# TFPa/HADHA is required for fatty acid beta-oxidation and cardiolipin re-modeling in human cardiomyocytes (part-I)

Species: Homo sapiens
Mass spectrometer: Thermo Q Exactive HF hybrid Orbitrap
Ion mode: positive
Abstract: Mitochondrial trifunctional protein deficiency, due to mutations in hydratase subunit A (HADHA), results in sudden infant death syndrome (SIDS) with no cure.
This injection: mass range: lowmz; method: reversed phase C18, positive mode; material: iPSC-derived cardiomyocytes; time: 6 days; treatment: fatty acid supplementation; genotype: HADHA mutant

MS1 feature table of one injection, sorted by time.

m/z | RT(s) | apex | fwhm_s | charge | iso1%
214.9549 | 493 | 1.6e5 | 5 | - | -
130.1546 | 493 | 1.6e5 | 3 | - | -
226.9513 | 493 | 5.0e5 | 77 | - | -
185.1151 | 494 | 1.7e5 | 2 | - | -
196.1798 | 494 | 2.0e5 | 6 | - | -
277.9104 | 495 | 1.9e5 | 8 | - | -
135.0838 | 496 | 5.5e5 | 29 | - | -
415.2726 | 496 | 2.0e5 | 3 | - | -
210.0842 | 496 | 1.8e5 | 9 | - | -
130.1615 | 497 | 4.9e5 | 4 | - | -
580.2959 | 497 | 2.3e5 | 29 | - | -
196.1596 | 497 | 1.7e5 | 4 | - | -
149.0303 | 498 | 1.8e5 | 5 | - | -
317.1148 | 498 | 7.5e5 | 78 | - | -
214.1120 | 498 | 1.9e5 | 5 | - | -
213.2290 | 498 | 1.7e5 | 12 | - | -
214.0308 | 499 | 2.7e5 | 3 | - | -
750.5581 | 499 | 2.4e5 | 3 | - | -
196.1591 | 500 | 1.9e5 | 18 | - | -
142.0040 | 500 | 2.2e5 | 17 | - | -
149.0167 | 500 | 2.0e5 | 4 | - | -
371.3155 | 500 | 1.6e5 | 10 | - | -
196.1796 | 501 | 1.7e5 | 6 | - | -
429.2402 | 502 | 2.6e5 | 35 | - | -
206.8939 | 502 | 2.5e5 | 45 | - | -
692.4207 | 502 | 1.8e5 | 3 | - | -
132.1382 | 503 | 7.5e5 | 18 | - | -
130.1615 | 503 | 5.4e5 | 3 | - | -
164.9205 | 504 | 2.4e5 | 73 | - | -
342.1676 | 504 | 2.1e5 | 7 | - | -
480.3954 | 504 | 1.7e5 | 7 | - | -
303.1470 | 504 | 3.1e5 | 76 | - | -
149.0163 | 505 | 2.1e5 | 8 | - | -
552.4898 | 505 | 7.7e5 | 5 | 1 | 44
125.1074 | 506 | 4.1e5 | 47 | - | -
795.6276 | 506 | 1.9e5 | 4 | 1 | 67
214.1086 | 506 | 1.7e5 | 2 | - | -
208.8910 | 507 | 1.8e5 | 2 | - | -
812.6550 | 507 | 6.2e5 | 4 | 1 | 63
817.6103 | 507 | 5.0e5 | 5 | 1 | 54
214.0705 | 507 | 2.8e5 | 2 | - | -
142.9963 | 507 | 1.6e5 | 6 | - | -
214.0323 | 509 | 4.2e5 | 2 | - | -
371.2403 | 509 | 3.1e5 | 44 | - | -
214.0734 | 510 | 3.8e5 | 22 | - | -
213.1607 | 510 | 3.2e5 | 3 | - | -
214.9551 | 510 | 1.9e5 | 14 | - | -
130.1534 | 511 | 2.4e5 | 5 | - | -
579.2928 | 512 | 7.1e5 | 37 | - | -
691.4183 | 512 | 4.3e5 | 36 | - | -
575.5374 | 512 | 2.3e5 | 2 | 1 | 26
338.3416 | 512 | 2.0e5 | 8 | - | -
130.1614 | 512 | 5.1e5 | 2 | - | -
214.1087 | 513 | 2.9e5 | 2 | - | -
848.7276 | 514 | 3.4e5 | 4 | 1 | 54
224.2007 | 514 | 2.2e5 | 19 | - | -
153.1386 | 514 | 1.9e5 | 39 | - | -
129.1023 | 515 | 6.5e5 | 43 | - | -
214.0334 | 515 | 4.5e5 | 2 | - | -
130.1532 | 515 | 2.2e5 | 3 | - | -
196.1591 | 515 | 1.7e5 | 16 | - | -
196.8651 | 516 | 2.0e5 | 4 | - | -
130.1615 | 516 | 5.4e5 | 2 | - | -
196.1800 | 516 | 1.6e5 | 7 | - | -
149.0192 | 517 | 4.2e5 | 4 | 1 | 15
138.0913 | 517 | 2.4e5 | 19 | - | -
214.1120 | 517 | 1.7e5 | 5 | - | -
214.0705 | 517 | 2.6e5 | 8 | - | -
226.2167 | 519 | 1.8e5 | 4 | - | -
214.0990 | 519 | 9.4e5 | 6 | - | -
227.2063 | 520 | 1.9e5 | 13 | - | -
198.1766 | 521 | 2.6e5 | 12 | - | -
218.9198 | 521 | 2.4e5 | 68 | - | -
239.2246 | 522 | 2.2e5 | 12 | - | -
214.1460 | 522 | 1.7e5 | 9 | - | -
130.1612 | 523 | 5.6e5 | 6 | - | -
130.1534 | 523 | 2.4e5 | 18 | - | -
144.1747 | 523 | 7.4e5 | 74 | - | -
130.1647 | 523 | 2.8e5 | 7 | - | -
213.2320 | 523 | 2.6e5 | 6 | - | -
214.9522 | 523 | 2.3e5 | 6 | - | -
196.1802 | 523 | 1.9e5 | 6 | - | -
142.0039 | 524 | 2.7e5 | 6 | - | -
210.3136 | 524 | 1.6e5 | 7 | - | -
214.0739 | 525 | 3.7e5 | 17 | - | -
132.1382 | 525 | 7.6e5 | 14 | - | -
149.0304 | 526 | 2.1e5 | 7 | - | -
214.1016 | 526 | 1.1e6 | 8 | - | -
198.1766 | 526 | 2.5e5 | 3 | - | -
612.5925 | 527 | 1.8e5 | 8 | - | -
135.0838 | 527 | 5.1e5 | 14 | - | -
214.0304 | 527 | 4.3e5 | 3 | - | -
797.7848 | 528 | 2.3e5 | 5 | - | -
432.2378 | 528 | 2.3e5 | 21 | - | -
887.6884 | 530 | 1.7e6 | 3 | 1 | 60
911.7663 | 530 | 4.0e5 | 5 | - | -
450.3577 | 530 | 1.8e5 | 10 | - | -
966.8255 | 530 | 3.5e5 | 3 | 1 | 64
214.0353 | 530 | 3.5e5 | 4 | - | -
952.8103 | 530 | 3.4e5 | 5 | 1 | 84
903.6621 | 530 | 2.7e5 | 4 | 1 | 73
213.2321 | 530 | 1.7e5 | 4 | - | -
214.1087 | 531 | 2.3e5 | 21 | - | -
125.1074 | 531 | 4.0e5 | 16 | - | -
213.2289 | 531 | 1.8e5 | 2 | - | -
909.7442 | 532 | 1.0e6 | 5 | 1 | 84
220.6793 | 532 | 2.9e5 | 4 | - | -
865.7053 | 532 | 2.8e5 | 4 | 1 | 49
220.9301 | 532 | 2.0e5 | 3 | - | -
864.6978 | 532 | 1.9e5 | 2 | - | -
220.6860 | 532 | 1.6e5 | 4 | - | -
573.4875 | 532 | 1.6e6 | 7 | 1 | 41
197.0807 | 532 | 5.8e5 | 4 | - | -
980.7546 | 532 | 2.5e5 | 3 | 1 | 61
880.7175 | 532 | 2.1e5 | 4 | 1 | 67
623.5031 | 532 | 1.9e5 | 3 | - | -
214.0705 | 533 | 1.9e5 | 3 | - | -
415.2114 | 533 | 2.0e5 | 9 | - | -
331.2479 | 533 | 2.0e5 | 8 | - | -
760.5843 | 534 | 2.8e5 | 9 | 1 | 62
149.0180 | 534 | 2.2e5 | 2 | - | -
149.0301 | 534 | 2.1e5 | 5 | - | -
797.7843 | 535 | 2.1e5 | 7 | - | -
864.7216 | 535 | 1.8e5 | 2 | 1 | 75
214.1013 | 536 | 9.6e5 | 19 | - | -
130.1532 | 537 | 1.9e5 | 3 | - | -
196.1591 | 537 | 1.8e5 | 13 | - | -
464.3732 | 538 | 4.0e5 | 86 | - | -
209.0808 | 538 | 1.8e6 | 8 | 1 | 11
625.5190 | 538 | 8.4e5 | 4 | 1 | 57
532.4392 | 538 | 3.3e5 | 19 | 1 | 45
371.2402 | 538 | 3.1e5 | 9 | - | -
213.1617 | 538 | 2.9e5 | 3 | - | -
192.0735 | 538 | 2.1e5 | 3 | - | -
190.0497 | 538 | 1.7e5 | 3 | - | -
502.3162 | 538 | 1.6e5 | 4 | - | -
198.1767 | 540 | 2.5e5 | 10 | - | -
149.0301 | 540 | 2.3e5 | 8 | - | -
214.9540 | 540 | 1.8e5 | 4 | - | -
213.2302 | 540 | 1.7e5 | 4 | - | -
279.1735 | 541 | 3.3e5 | 21 | - | -
214.1482 | 541 | 1.7e5 | 13 | - | -
227.2063 | 542 | 1.7e5 | 11 | - | -
196.1796 | 542 | 1.6e5 | 5 | - | -
626.6078 | 543 | 2.5e5 | 9 | - | -
130.1535 | 543 | 1.9e5 | 9 | - | -
381.2830 | 543 | 9.2e5 | 139 | - | -
579.2928 | 543 | 3.1e5 | 10 | 1 | 39
214.0314 | 543 | 3.0e5 | 4 | - | -
353.2516 | 543 | 2.8e5 | 12 | - | -
368.2700 | 543 | 2.1e5 | 8 | - | -
135.0837 | 544 | 4.9e5 | 15 | - | -
450.3577 | 544 | 1.8e5 | 16 | - | -
217.9667 | 544 | 1.6e5 | 5 | - | -
130.1619 | 544 | 5.8e5 | 3 | - | -
218.9197 | 544 | 1.6e5 | 5 | - | -
214.1087 | 545 | 2.1e5 | 9 | - | -
437.3454 | 545 | 2.0e5 | 20 | - | -
216.9227 | 546 | 4.6e5 | 12 | - | -
413.2661 | 546 | 2.2e6 | 14 | 1 | 28
196.1447 | 546 | 1.7e5 | 8 | - | -
226.9512 | 547 | 3.6e5 | 14 | - | -
214.0704 | 547 | 2.8e5 | 15 | - | -
142.9962 | 547 | 1.8e5 | 2 | - | -
213.2324 | 547 | 1.6e5 | 2 | - | -
303.1467 | 547 | 2.3e5 | 9 | - | -
850.7067 | 547 | 4.9e5 | 4 | 1 | 64
750.5577 | 547 | 2.1e5 | 4 | - | -
192.0735 | 547 | 1.9e5 | 4 | - | -
206.8939 | 547 | 1.7e5 | 6 | - | -
142.0040 | 550 | 2.5e5 | 12 | - | -
132.1657 | 550 | 1.6e5 | 6 | - | -
214.1121 | 550 | 1.7e5 | 7 | - | -
210.3130 | 550 | 1.7e5 | 8 | - | -
797.7854 | 551 | 4.1e5 | 6 | 1 | 70
196.1801 | 551 | 1.9e5 | 4 | - | -
214.1461 | 551 | 1.7e5 | 4 | - | -
623.5030 | 551 | 1.6e5 | 4 | - | -
132.1382 | 552 | 8.0e5 | 17 | - | -
419.3154 | 552 | 2.5e5 | 8 | - | -
573.4877 | 553 | 6.6e5 | 5 | 1 | 44
575.5034 | 553 | 3.5e5 | 5 | 1 | 47
844.7180 | 553 | 3.4e5 | 5 | 1 | 84
366.2851 | 553 | 1.7e5 | 5 | - | -
130.1536 | 553 | 2.3e5 | 13 | - | -
196.1591 | 553 | 1.7e5 | 11 | - | -
760.5846 | 554 | 2.2e5 | 8 | - | -
149.0309 | 554 | 2.0e5 | 3 | - | -
331.2479 | 554 | 1.9e5 | 5 | - | -
213.2314 | 554 | 1.8e5 | 9 | - | -
190.0500 | 554 | 1.8e5 | 4 | - | -
130.1647 | 555 | 2.9e5 | 27 | - | -
149.0302 | 555 | 2.9e5 | 10 | - | -
214.0706 | 555 | 2.7e5 | 8 | - | -
817.7099 | 555 | 2.0e5 | 2 | - | -
535.3783 | 557 | 2.4e5 | 3 | - | -
907.7285 | 557 | 1.9e6 | 3 | - | -
964.8114 | 557 | 1.7e6 | 3 | 1 | 72
492.4046 | 557 | 1.4e6 | 71 | - | -
197.0807 | 557 | 1.2e6 | 3 | 1 | 11
